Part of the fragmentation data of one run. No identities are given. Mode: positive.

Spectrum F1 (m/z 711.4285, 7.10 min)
711.4286 : 999
708.4787 : 8
87.0452 : 7

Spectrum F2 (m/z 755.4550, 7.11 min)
755.4544 : 999
87.0460 : 10
752.5062 : 8

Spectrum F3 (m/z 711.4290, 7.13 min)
711.4290 : 999
708.4805 : 8

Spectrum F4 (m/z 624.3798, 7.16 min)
624.3798 : 999
622.0284 : 814
540.0054 : 97
477.9893 : 36
558.0146 : 27
393.9718 : 22
475.9936 : 22
455.9895 : 15
415.9747 : 14

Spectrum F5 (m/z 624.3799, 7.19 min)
622.0283 : 999
624.3798 : 528
540.0060 : 119
558.0179 : 35
477.9910 : 35
393.9720 : 24
455.9880 : 22
475.9947 : 21
413.9774 : 15
331.9560 : 13

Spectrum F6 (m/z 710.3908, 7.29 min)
710.3903 : 999
651.4022 : 16
233.1933 : 14
707.4382 : 12
652.4202 : 12
165.0953 : 8
708.4456 : 8
130.0340 : 7
174.0591 : 7
277.2184 : 6

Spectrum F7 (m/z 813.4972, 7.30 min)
813.4968 : 999
101.0613 : 19
810.5489 : 13
233.1893 : 7
809.5366 : 6
102.0640 : 6
193.0849 : 6

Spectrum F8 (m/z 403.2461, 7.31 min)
403.2457 : 999
291.1213 : 27
129.0211 : 10
343.2196 : 9
169.0496 : 7
185.0827 : 6
311.2951 : 6

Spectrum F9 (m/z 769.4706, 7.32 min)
769.4701 : 999
766.5175 : 10
101.0603 : 9
193.0875 : 6

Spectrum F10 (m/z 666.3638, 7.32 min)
666.3644 : 999
607.3875 : 20
233.1925 : 13
663.4232 : 10
277.2140 : 9
165.0909 : 7
174.0577 : 5

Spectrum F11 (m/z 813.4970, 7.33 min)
813.4974 : 999
193.0864 : 51
101.0613 : 20
810.5463 : 15
233.1885 : 10
277.2158 : 6
194.0899 : 5

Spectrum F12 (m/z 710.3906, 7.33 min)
710.3903 : 999
133.0871 : 26
233.1925 : 17
218.0845 : 17
234.1936 : 13
132.0271 : 12

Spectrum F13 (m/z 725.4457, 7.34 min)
725.4451 : 999
722.4985 : 9
101.0610 : 9
193.0882 : 7

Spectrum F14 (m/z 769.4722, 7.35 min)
769.4713 : 999
193.0873 : 40
101.0602 : 12
175.0755 : 9
766.5274 : 9
277.2161 : 8

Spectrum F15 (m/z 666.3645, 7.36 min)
666.3638 : 999
607.3818 : 35
663.4297 : 28
277.2182 : 21
664.4567 : 15
233.1904 : 14
177.1122 : 14
87.0467 : 12
278.2204 : 11

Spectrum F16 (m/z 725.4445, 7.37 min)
725.4448 : 999
193.0872 : 28
101.0609 : 14
233.1905 : 5

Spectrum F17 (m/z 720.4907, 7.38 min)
101.0611 : 999
720.4899 : 690
277.2181 : 315
233.1915 : 274
193.0871 : 124
233.1389 : 119
145.0859 : 96
165.0908 : 92
133.0883 : 72
147.0813 : 65

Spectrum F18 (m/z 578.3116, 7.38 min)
578.3129 : 999
519.3317 : 40
520.3378 : 16
277.2203 : 10
233.1908 : 8
521.3388 : 7
576.4149 : 7
197.0506 : 7
407.2192 : 6

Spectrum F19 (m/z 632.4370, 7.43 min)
101.0609 : 999
632.4366 : 320
277.2166 : 276
233.1912 : 228
165.0919 : 74
147.0803 : 68
233.1371 : 60
234.1945 : 58
133.0856 : 54
102.0649 : 54

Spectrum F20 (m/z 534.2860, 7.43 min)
534.2856 : 999
531.3874 : 45
475.3049 : 38
532.3889 : 28
317.2112 : 23
233.1924 : 12
457.3489 : 11
476.3058 : 9
115.0781 : 8
128.9558 : 8

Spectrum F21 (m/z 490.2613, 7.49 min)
490.2602 : 999
487.3580 : 93
431.2787 : 43
317.2067 : 35
488.3650 : 34
188.9651 : 30

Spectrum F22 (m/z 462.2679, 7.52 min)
462.2694 : 999
444.2589 : 675
208.0426 : 314
445.2616 : 253
310.3237 : 113
209.0515 : 103
446.2560 : 65
128.9545 : 44
268.3002 : 43
210.0542 : 38

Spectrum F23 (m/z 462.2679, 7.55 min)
444.2573 : 999
208.0439 : 423
445.2591 : 296
310.3222 : 230
209.0470 : 195
349.1648 : 183
446.2591 : 119
80.9494 : 79

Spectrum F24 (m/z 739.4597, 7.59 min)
739.4598 : 999
115.0773 : 24

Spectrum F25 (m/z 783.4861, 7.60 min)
783.4864 : 999
115.0764 : 17
780.5424 : 13

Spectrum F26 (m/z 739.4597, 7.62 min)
739.4595 : 999
736.5116 : 14
115.0775 : 12
426.2435 : 9
277.2210 : 8
278.2253 : 6
234.1930 : 5
165.0922 : 5

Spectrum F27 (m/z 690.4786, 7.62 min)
115.0768 : 999
690.4776 : 310
277.2175 : 194
233.1903 : 119
116.0806 : 80
165.0919 : 64
278.2204 : 61
321.2419 : 41
247.1541 : 40
147.0825 : 37

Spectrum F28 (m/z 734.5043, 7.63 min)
115.0766 : 999
734.5006 : 266
233.1906 : 189
277.2176 : 113
159.1014 : 59
116.0816 : 47
167.1092 : 38
278.2194 : 37
234.1978 : 36
209.1172 : 36

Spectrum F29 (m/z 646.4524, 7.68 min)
115.0769 : 999
646.4521 : 227
277.2160 : 147
233.1905 : 119
116.0802 : 59
165.0900 : 54
121.0671 : 38
209.1194 : 34
234.1964 : 32
644.0076 : 31

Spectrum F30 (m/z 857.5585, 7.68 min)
857.5590 : 999
854.5900 : 34
853.5976 : 19
89.0623 : 15
133.0887 : 13
855.5226 : 12

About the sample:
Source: Homo sapiens
Instrument: maXis
Preparation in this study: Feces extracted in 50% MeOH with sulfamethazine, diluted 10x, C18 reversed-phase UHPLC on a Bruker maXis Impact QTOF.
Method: C18 RP-UHPLC, Bruker maXis Impact
Extract: 50% methanol
Clinical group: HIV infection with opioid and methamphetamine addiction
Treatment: with buffer
Material: feces
Dataset: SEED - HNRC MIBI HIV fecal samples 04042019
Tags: CMI, SEED, HIV, fecal, Human
MassIVE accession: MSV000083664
